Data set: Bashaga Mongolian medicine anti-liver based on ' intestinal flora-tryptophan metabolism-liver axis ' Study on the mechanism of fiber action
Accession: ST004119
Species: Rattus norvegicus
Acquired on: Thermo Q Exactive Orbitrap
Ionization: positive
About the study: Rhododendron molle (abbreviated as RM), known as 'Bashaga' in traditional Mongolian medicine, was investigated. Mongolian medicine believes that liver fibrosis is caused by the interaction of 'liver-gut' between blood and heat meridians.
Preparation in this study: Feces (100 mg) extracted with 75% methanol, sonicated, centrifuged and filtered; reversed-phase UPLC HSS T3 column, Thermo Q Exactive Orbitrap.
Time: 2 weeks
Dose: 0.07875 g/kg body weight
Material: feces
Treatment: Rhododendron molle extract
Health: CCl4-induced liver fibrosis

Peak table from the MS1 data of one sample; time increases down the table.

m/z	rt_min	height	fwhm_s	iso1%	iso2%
174.9536	2.97	3.7e5	26	-	-
360.2129	2.97	3.6e5	19	-	-
221.0921	2.97	3.6e5	15	-	-
350.1714	2.97	3.4e5	13	-	-
268.1180	2.97	3.2e5	21	-	-
235.1077	2.97	3.2e5	17	-	-
322.1760	2.97	2.9e5	17	-	-
237.0870	2.97	2.7e5	15	-	-
351.1554	2.97	2.2e5	24	-	-
213.1598	2.97	2.0e5	13	-	-
247.9435	2.97	2.0e5	19	-	-
315.1918	2.97	1.9e5	8	-	-
118.0655	3.00	2.0e6	11	-	-
265.1547	3.00	1.5e6	15	16	-
149.0599	3.00	1.1e6	9	-	-
148.1122	3.00	8.6e5	9	-	-
110.5221	3.00	8.6e5	9	-	-
348.1557	3.00	7.0e5	13	-	-
202.1076	3.00	6.8e5	17	-	-
219.1340	3.00	6.3e5	17	-	-
184.0970	3.00	6.2e5	21	-	-
314.2073	3.00	6.1e5	9	-	-
267.1703	3.00	6.0e5	24	-	-
178.9909	3.00	5.9e5	32	-	-
236.1280	3.00	5.7e5	17	-	-
219.1130	3.00	5.2e5	13	-	-
270.1337	3.00	4.7e5	23	-	-
242.1500	3.00	4.4e5	9	-	-
362.1710	3.00	4.2e5	9	-	-
211.1442	3.00	3.7e5	28	-	-
192.1020	3.00	2.9e5	17	-	-
107.0496	3.00	2.9e5	13	-	-
113.9599	3.00	2.6e5	24	-	-
274.1764	3.00	2.3e5	15	-	-
133.9270	3.00	1.8e5	21	-	-
233.1496	3.04	1.2e6	13	-	-
172.9566	3.04	9.9e5	30	-	-
199.9755	3.04	6.3e5	24	-	-
218.0926	3.04	6.0e5	11	-	-
198.1128	3.04	4.6e5	32	-	-
155.0704	3.04	4.0e5	13	-	-
183.0767	3.04	3.8e5	13	-	-
220.1082	3.04	3.6e5	11	-	-
280.1545	3.04	3.5e5	15	-	-
198.1239	3.04	3.4e5	23	-	-
366.1662	3.04	3.2e5	13	-	-
255.1703	3.04	3.2e5	19	-	-
362.2075	3.04	3.1e5	9	-	-
292.1294	3.04	2.6e5	15	-	-
287.8889	3.04	2.4e5	26	-	-
206.0450	3.08	1.6e6	11	-	-
257.1859	3.08	1.2e6	6	-	-
140.0707	3.08	8.1e5	21	-	-
339.1916	3.08	7.0e5	15	-	-
281.1860	3.08	6.7e5	15	-	-
250.2015	3.08	5.4e5	9	-	-
130.0654	3.08	5.2e5	15	-	-
254.1025	3.08	4.1e5	30	-	-
185.1175	3.08	2.5e5	9	-	-
197.0811	3.08	2.5e5	13	-	-
295.2017	3.08	1.9e5	15	-	-
297.1810	3.15	2.3e6	11	11	-
231.1704	3.15	1.8e6	15	-	-
305.1707	3.15	1.8e6	9	-	-
146.1177	3.15	1.5e6	11	-	-
230.0483	3.15	1.1e6	9	-	-
146.0602	3.15	1.0e6	11	-	-
183.1018	3.15	7.0e5	13	-	-
346.1148	3.15	6.6e5	9	-	-
207.0766	3.15	6.3e5	9	-	-
241.1048	3.15	5.7e5	11	-	-
381.2276	3.15	4.6e5	21	-	-
324.2171	3.15	4.1e5	11	-	-
100.5105	3.15	4.0e5	60	-	-
288.1807	3.15	3.9e5	11	-	-
285.1809	3.15	3.7e5	19	-	-
167.9987	3.15	3.7e5	45	-	-
313.1395	3.15	3.6e5	28	-	-
303.1343	3.15	2.6e5	22	-	-
324.1555	3.15	2.4e5	13	-	-
282.1702	3.15	2.3e5	21	-	-
114.0666	3.15	1.7e5	15	-	-
261.1235	3.15	1.7e5	24	-	-
102.0344	3.18	2.2e6	21	-	-
237.1599	3.18	1.9e6	13	13	-
143.0398	3.18	1.9e6	28	-	-
319.1654	3.18	1.8e6	11	17	-
171.9931	3.18	1.3e6	56	-	-
190.1341	3.18	1.2e6	9	-	-
134.0967	3.18	8.4e5	11	-	-
248.1493	3.18	8.0e5	7	-	-
168.0658	3.18	8.0e5	9	-	-
335.1602	3.18	7.5e5	11	-	-
383.1812	3.18	6.9e5	9	-	-
345.1810	3.18	6.8e5	9	-	-
311.1963	3.18	6.2e5	13	-	-
457.1971	3.18	6.2e5	9	-	-
321.1810	3.18	5.6e5	11	-	-
319.1371	3.18	4.7e5	7	-	-
235.1441	3.18	4.2e5	24	-	-
222.1490	3.18	3.5e5	17	-	-
376.1391	3.18	3.2e5	9	-	-
305.1498	3.18	2.9e5	24	-	-
296.1859	3.18	2.5e5	9	-	-
351.1915	3.18	2.5e5	9	-	-
328.2230	3.18	2.2e5	9	-	-
277.1548	3.18	2.2e5	17	-	-
132.0811	3.18	2.1e5	9	-	-
334.1763	3.18	2.0e5	9	-	-
180.1021	3.22	2.0e6	9	-	-
234.1239	3.22	1.6e6	9	-	-
220.1546	3.22	1.4e6	9	-	-
249.1599	3.22	1.2e6	9	-	-
263.1388	3.22	9.0e5	13	-	-
266.1752	3.22	7.1e5	11	-	-
307.1655	3.22	4.5e5	11	-	-
321.1447	3.22	4.4e5	15	-	-
460.2771	3.22	4.2e5	7	-	-
188.1647	3.22	4.2e5	9	-	-
280.0818	3.22	3.3e5	7	-	-
332.2179	3.22	2.8e5	13	-	-
141.0912	3.22	2.4e5	19	-	-
277.1184	3.22	2.2e5	28	-	-
345.1327	3.22	1.9e5	13	-	-
154.9838	3.22	1.7e5	22	-	-
154.9964	3.22	1.7e5	19	-	-
356.2178	3.22	1.6e5	17	-	-
286.1440	3.26	1.0e6	9	-	-
333.1810	3.26	7.8e5	11	-	-
388.2544	3.26	6.9e5	11	-	-
324.1919	3.26	5.3e5	13	-	-
251.1754	3.26	3.5e5	11	-	-
371.2280	3.26	2.8e5	9	-	-
320.1859	3.26	1.6e5	11	-	-
302.1964	3.29	1.7e6	6	-	-
432.2806	3.29	1.3e6	6	-	-
245.1861	3.29	1.1e6	11	-	-
349.1758	3.29	7.8e5	13	-	-
285.1236	3.29	5.3e5	9	-	-
247.1441	3.29	4.8e5	17	-	-
247.1078	3.29	4.7e5	11	-	-
498.2810	3.29	3.4e5	15	-	-
355.2229	3.29	2.2e5	15	-	-
333.1446	3.29	2.1e5	17	-	-
275.1391	3.33	2.1e6	9	-	-
307.9853	3.33	8.3e5	15	-	-
134.0603	3.33	7.9e5	11	-	-
344.0330	3.33	4.4e5	11	-	-
248.1395	3.33	4.4e5	13	-	-
313.1629	3.33	3.5e5	34	-	-
281.0998	3.33	2.8e5	13	-	-
446.2605	3.33	2.5e5	9	-	-
190.0500	3.36	1.5e6	13	-	-
461.2282	3.36	1.3e6	11	-	-
303.0063	3.36	1.1e6	15	-	-
230.0426	3.36	4.5e5	9	-	-
371.3158	3.36	3.6e5	28	-	-
231.1129	3.40	2.1e6	11	13	-
172.5201	3.40	2.1e6	11	-	-
279.1703	3.40	1.6e6	11	-	-
138.0551	3.40	1.4e6	9	-	-
114.0917	3.40	1.3e6	9	-	-
225.1485	3.40	1.1e6	11	-	-
459.2127	3.40	1.0e6	11	-	-
476.3068	3.40	9.0e5	13	-	-
207.1382	3.40	8.9e5	11	-	-
354.1449	3.40	8.9e5	9	-	-
173.5393	3.40	7.3e5	7	-	-
375.1918	3.40	7.1e5	11	-	-
172.1697	3.40	6.6e5	9	-	-
315.1682	3.40	5.2e5	22	-	-
381.1901	3.40	4.6e5	32	-	-
158.5227	3.40	2.9e5	9	-	-
338.2074	3.40	2.8e5	26	-	-
336.1916	3.40	2.7e5	17	-	-
366.2024	3.40	2.2e5	19	-	-
213.1598	3.40	2.1e5	11	-	-
169.9774	3.44	2.4e6	99	-	-
333.1333	3.44	1.7e6	9	-	-
165.9831	3.44	1.6e6	60	-	-
278.1962	3.44	1.5e6	9	15	-
243.1228	3.44	1.5e6	11	-	-
232.1909	3.44	1.2e6	6	-	-
520.3330	3.44	1.0e6	9	-	-
222.0762	3.44	7.5e5	11	-	-
297.1123	3.44	7.4e5	9	-	-
155.9907	3.44	5.9e5	56	-	-
322.2015	3.44	5.7e5	15	-	-
367.2482	3.44	4.7e5	30	-	-
313.1182	3.44	4.4e5	11	-	-
199.9880	3.44	3.7e5	64	-	-
236.1646	3.44	3.7e5	15	-	-
243.1584	3.44	3.6e5	13	-	-
337.1755	3.44	3.6e5	9	-	-
178.0500	3.44	3.1e5	9	-	-
288.1704	3.44	2.9e5	7	-	-
323.1966	3.44	2.9e5	19	-	-
153.9935	3.44	2.7e5	51	-	-
459.3446	3.44	2.6e5	13	-	-
184.0031	3.44	2.5e5	19	-	-
137.9876	3.44	2.2e5	24	-	-
253.1799	3.47	2.3e6	8	15	-
336.2380	3.47	2.1e6	11	-	-
411.2858	3.47	1.7e6	21	-	-
196.0170	3.47	9.5e5	64	-	-
269.1365	3.47	8.3e5	11	-	-
283.1153	3.47	8.0e5	11	-	-
217.1589	3.47	6.9e5	8	-	-
392.2179	3.47	6.4e5	9	-	-
229.1436	3.47	6.3e5	11	-	-
255.2108	3.47	5.6e5	8	-	-
268.1658	3.47	3.6e5	9	-	-
429.2464	3.47	3.5e5	21	-	-
138.4801	3.47	3.0e5	15	-	-
176.0707	3.47	2.9e5	9	-	-
316.2121	3.47	2.8e5	13	-	-
125.0600	3.47	2.7e5	17	-	-
304.1910	3.47	2.7e5	8	-	-
664.3229	3.47	2.4e5	9	-	-
282.1336	3.47	2.3e5	9	-	-
155.9873	3.47	2.0e5	19	-	-
118.0655	3.51	2.0e6	17	-	-
152.9951	3.51	1.8e6	58	-	-
181.1225	3.51	1.8e6	11	-	-
177.1276	3.51	1.6e6	11	-	-
462.2884	3.51	1.4e6	8	-	-
144.1749	3.51	1.3e6	8	-	-
269.1748	3.51	1.3e6	21	-	-
385.2202	3.51	1.1e6	21	-	-
109.0228	3.51	1.0e6	34	-	-
331.2269	3.51	9.9e5	26	-	-
131.0857	3.51	9.1e5	26	-	-
484.3020	3.51	8.7e5	13	-	-
248.1646	3.51	7.8e5	13	-	-
466.2915	3.51	7.7e5	17	-	-
417.1570	3.51	7.7e5	8	-	-
475.3393	3.51	7.0e5	8	-	-
138.9955	3.51	6.8e5	41	-	-
150.0585	3.51	6.3e5	8	-	-
197.0810	3.51	6.1e5	8	-	-
405.2251	3.51	5.6e5	13	-	-
245.1385	3.51	5.3e5	8	-	-
115.9645	3.51	5.3e5	34	-	-
283.7175	3.51	5.2e5	8	-	-
254.0483	3.51	5.0e5	11	-	-
252.1596	3.51	4.2e5	8	-	-
111.9848	3.51	4.1e5	54	-	-
107.0860	3.51	4.0e5	32	-	-
283.2015	3.51	3.5e5	15	-	-
271.1541	3.51	3.3e5	32	-	-
482.2863	3.51	2.9e5	19	-	-
110.5196	3.51	2.9e5	62	-	-
199.0967	3.51	2.8e5	19	-	-
378.2391	3.51	2.6e5	8	-	-
308.1859	3.51	2.6e5	17	-	-
155.1068	3.51	2.5e5	17	-	-
425.2654	3.51	2.0e5	19	-	-
183.0807	3.51	2.0e5	45	-	-
110.5222	3.54	1.5e6	51	-	-
251.1643	3.54	1.4e6	30	-	-
250.1803	3.54	8.1e5	13	-	-
225.1235	3.54	5.4e5	13	-	-
311.1469	3.54	4.6e5	32	-	-
409.2721	3.54	4.3e5	69	-	-
167.1068	3.54	4.2e5	49	-	-
177.0912	3.54	4.1e5	34	-	-
593.2969	3.54	3.1e5	8	-	-
667.2977	3.54	3.0e5	13	-	-
239.0902	3.54	2.0e5	11	-	-
814.5773	3.58	2.5e6	8	-	-
905.6797	3.58	1.5e6	8	57	-
147.1170	3.58	9.6e5	15	-	-
256.1181	3.58	6.7e5	8	-	-
221.0810	3.58	5.2e5	36	-	-
195.9937	3.58	4.6e5	30	-	-
289.1546	3.58	4.0e5	19	-	-
153.0912	3.58	3.7e5	64	-	-
165.1277	3.58	3.0e5	26	-	-
345.2063	3.58	2.7e5	32	-	-
102.0919	3.58	2.4e5	13	-	-
674.2913	3.58	2.2e5	11	-	-
169.0861	3.58	1.8e5	15	-	-
509.8859	3.61	2.5e6	8	64	-
133.1014	3.61	1.6e6	17	-	-
927.6616	3.61	1.5e6	8	59	-
611.3438	3.61	1.3e6	11	41	-
225.1124	3.61	1.1e6	19	-	-
209.1538	3.61	7.9e5	11	-	-
207.1018	3.61	7.3e5	19	-	-
151.1119	3.61	7.2e5	17	-	-
302.5649	3.61	6.4e5	8	-	-
470.2650	3.61	6.1e5	8	-	-
165.0912	3.61	6.0e5	26	-	-
477.3690	3.61	5.9e5	8	-	-
576.4373	3.61	5.7e5	8	-	-
227.1644	3.61	5.7e5	11	-	-
161.0963	3.61	5.4e5	36	-	-
379.3062	3.61	5.3e5	11	-	-
175.1120	3.61	5.0e5	21	-	-
163.1483	3.61	4.8e5	13	-	-
401.2876	3.61	4.7e5	13	-	-
223.1331	3.61	4.3e5	30	-	-
247.1330	3.61	4.1e5	51	-	-
166.9909	3.61	4.1e5	53	-	-
283.1543	3.61	3.9e5	13	-	-
480.3038	3.61	3.5e5	8	-	-
195.1018	3.61	3.2e5	28	-	-
109.5221	3.61	3.2e5	36	-	-
197.1174	3.61	3.2e5	13	-	-
260.2222	3.61	3.0e5	11	-	-
337.1629	3.61	2.9e5	23	-	-
529.2078	3.61	2.6e5	15	-	-
119.0859	3.65	2.1e6	11	-	-
651.3018	3.65	2.1e6	11	37	-
349.2375	3.65	1.9e6	34	-	-
231.1381	3.65	1.5e6	13	-	-
450.2965	3.65	1.4e6	8	-	-
394.2801	3.65	1.4e6	11	-	-
249.1123	3.65	1.2e6	15	-	-
179.1068	3.65	1.2e6	13	-	-
249.0759	3.65	1.1e6	9	-	-
270.0424	3.65	1.1e6	9	-	-
219.1380	3.65	8.5e5	47	-	-
279.1591	3.65	8.3e5	66	-	-
275.0551	3.65	8.2e5	9	-	-
429.1180	3.65	7.5e5	8	-	-
293.1859	3.65	6.5e5	13	-	-
330.2640	3.65	6.3e5	19	-	-
235.1329	3.65	6.3e5	36	-	-
223.0967	3.65	6.1e5	13	-	-
265.1436	3.65	5.5e5	23	-	-
446.2954	3.65	5.1e5	17	-	-
117.0703	3.65	4.7e5	47	-	-
137.0962	3.65	4.6e5	58	-	-
191.0704	3.65	4.3e5	41	-	-
271.0965	3.65	4.1e5	17	-	-
532.2690	3.65	3.6e5	15	-	-
171.1170	3.65	2.8e5	26	-	-
428.2872	3.65	2.6e5	8	-	-
153.0111	3.65	2.5e5	45	-	-
113.0172	3.65	2.5e5	17	-	-
175.0756	3.68	2.1e6	11	-	-
205.1590	3.68	2.0e6	9	-	-
145.1014	3.68	1.5e6	13	-	-
191.0816	3.68	1.4e6	8	-	-
187.1483	3.68	1.4e6	11	-	-
341.1021	3.68	1.3e6	19	-	-
303.1705	3.68	1.2e6	11	-	-
115.0757	3.68	9.4e5	13	-	-
346.2589	3.68	9.0e5	11	-	-
625.3595	3.68	8.3e5	11	55	-
237.1486	3.68	7.7e5	56	-	-
255.1592	3.68	7.3e5	21	-	-
435.2859	3.68	6.8e5	15	-	-
158.1905	3.68	5.9e5	13	-	-
185.1327	3.68	5.8e5	11	-	-
390.2854	3.68	5.6e5	9	-	-
371.1128	3.68	3.6e5	9	-	-
347.1856	3.68	3.3e5	13	-	-
461.2900	3.68	3.3e5	15	-	-
105.0704	3.68	3.2e5	32	-	-
129.0701	3.68	3.1e5	53	-	-
219.1745	3.68	2.9e5	15	-	-
115.0546	3.68	2.5e5	19	-	-
214.2166	3.68	2.5e5	13	-	-
361.1646	3.72	7.9e5	11	-	-
365.1959	3.72	7.4e5	13	-	-
116.1074	3.72	5.9e5	11	-	-
355.2479	3.72	3.5e5	30	-	-
291.1956	3.75	1.8e6	36	20	-
205.0861	3.75	1.5e6	17	-	-
591.3174	3.75	1.4e6	11	37	-
331.1178	3.75	1.0e6	13	-	-
383.2046	3.75	9.3e5	15	-	-
389.1597	3.75	8.4e5	9	-	-
416.3371	3.75	8.2e5	6	-	-
331.2480	3.75	8.1e5	11	-	-
313.2372	3.75	7.8e5	15	-	-
413.2515	3.75	7.7e5	28	-	-
327.2166	3.75	7.2e5	34	-	-
363.2167	3.75	6.6e5	41	-	-
253.1435	3.75	6.6e5	28	-	-
448.2805	3.75	6.6e5	11	-	-
135.0806	3.75	5.7e5	54	-	-
133.0650	3.75	5.7e5	34	-	-
427.2311	3.75	5.1e5	24	-	-
347.1129	3.75	5.1e5	21	-	-
349.2585	3.75	5.0e5	17	-	-
289.1800	3.75	4.8e5	41	-	-
385.1270	3.75	4.8e5	15	-	-
297.1689	3.75	4.8e5	45	-	-
350.2414	3.75	4.5e5	30	-	-
562.4579	3.75	4.5e5	8	-	-
465.3213	3.75	4.3e5	49	-	-
295.1532	3.75	4.2e5	36	-	-
379.1750	3.75	4.0e5	11	-	-
205.1225	3.75	3.6e5	54	-	-
345.2277	3.75	3.5e5	9	-	-
339.1791	3.75	3.3e5	38	-	-
293.1376	3.75	3.2e5	15	-	-
